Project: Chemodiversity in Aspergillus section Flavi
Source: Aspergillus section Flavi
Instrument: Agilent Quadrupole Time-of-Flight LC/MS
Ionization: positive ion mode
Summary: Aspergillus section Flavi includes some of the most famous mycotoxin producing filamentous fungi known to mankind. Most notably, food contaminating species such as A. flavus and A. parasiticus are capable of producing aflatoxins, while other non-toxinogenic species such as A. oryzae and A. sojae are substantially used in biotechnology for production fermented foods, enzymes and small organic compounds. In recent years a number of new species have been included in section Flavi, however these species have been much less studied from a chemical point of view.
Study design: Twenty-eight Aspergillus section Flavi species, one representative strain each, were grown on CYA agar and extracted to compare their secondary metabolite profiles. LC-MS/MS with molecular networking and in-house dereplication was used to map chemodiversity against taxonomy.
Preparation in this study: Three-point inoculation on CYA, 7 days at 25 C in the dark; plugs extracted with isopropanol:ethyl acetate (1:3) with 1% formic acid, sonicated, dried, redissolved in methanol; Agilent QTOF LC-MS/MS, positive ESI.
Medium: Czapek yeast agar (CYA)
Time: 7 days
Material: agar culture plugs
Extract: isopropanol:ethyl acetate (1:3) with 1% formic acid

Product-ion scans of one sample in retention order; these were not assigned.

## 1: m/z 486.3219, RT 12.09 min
43.053   68
59.048   45
67.053   38
71.048   51
81.069   47
85.065   79
95.085   98
97.064   46
100.083   40
109.101   45
110.060   72
111.079   50
113.095   96
119.085   100
121.101   39
123.079   37
131.085   78
133.099   42
145.100   51
151.111   40
157.099   38
161.131   58
162.056   63
164.070   55
171.117   47
185.133   58
187.146   76
189.128   58
201.165   90
203.140   37
205.158   38
213.164   39
225.162   45
327.231   43
359.256   82
377.264   39

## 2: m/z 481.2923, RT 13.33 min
59.060   56
355.220   32
356.189   13
437.302   16
481.296   100

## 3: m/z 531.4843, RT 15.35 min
529.424   2
529.841   3
531.485   100

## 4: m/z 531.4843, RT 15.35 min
91.102   13
531.482   100

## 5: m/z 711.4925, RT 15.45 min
59.060   40
711.493   100

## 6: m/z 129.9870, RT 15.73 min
43.260   59
85.997   100

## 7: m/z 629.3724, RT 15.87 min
364.019   3
547.540   5
561.522   9
629.372   100

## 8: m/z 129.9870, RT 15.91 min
49.959   7
57.069   46
85.997   100
86.046   3
129.987   35

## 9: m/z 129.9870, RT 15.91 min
43.017   100
51.021   60
87.173   10

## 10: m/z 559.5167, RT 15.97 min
556.254   1
559.520   100

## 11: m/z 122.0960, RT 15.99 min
122.060   17
122.096   100
122.130   4
122.153   1

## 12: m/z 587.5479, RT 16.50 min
57.109   9
63.174   7
163.994   1
313.467   9
587.551   100

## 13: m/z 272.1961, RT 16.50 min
88.075   5
128.106   14
269.175   4
272.196   100

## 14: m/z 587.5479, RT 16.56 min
163.040   8
259.016   17
587.548   100

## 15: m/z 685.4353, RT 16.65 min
684.486   3
684.649   10
685.363   3
685.436   100
685.572   10
685.654   14

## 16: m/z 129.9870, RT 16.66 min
72.080   100
74.095   38
85.997   21

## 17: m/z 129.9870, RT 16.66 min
43.016   21
57.069   100
69.018   72
69.044   3

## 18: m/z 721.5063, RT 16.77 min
59.060   53
631.473   1
716.985   8
719.226   2
721.506   100

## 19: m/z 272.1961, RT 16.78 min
88.075   41
128.108   6
272.199   100

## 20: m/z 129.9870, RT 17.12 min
57.069   100
61.046   94
83.060   35

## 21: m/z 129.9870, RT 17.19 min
41.038   100
42.034   49
57.068   77
60.044   25

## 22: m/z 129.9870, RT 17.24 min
42.033   100
57.069   57
59.059   30
73.087   5

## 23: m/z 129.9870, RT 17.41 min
43.030   100
55.053   40
57.069   39
59.060   96

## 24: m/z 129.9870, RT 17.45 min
43.037   81
57.069   100
57.105   3

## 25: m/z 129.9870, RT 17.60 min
60.044   17
60.062   26
85.997   100
86.047   3

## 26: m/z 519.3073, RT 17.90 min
257.080   43
272.302   6
519.302   100

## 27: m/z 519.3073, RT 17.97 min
129.986   100
130.026   4
286.979   14
494.369   3

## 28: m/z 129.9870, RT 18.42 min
42.033   43
42.040   15
43.017   100
43.052   4

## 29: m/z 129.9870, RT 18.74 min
57.070   100
57.098   2
57.111   4
86.316   16
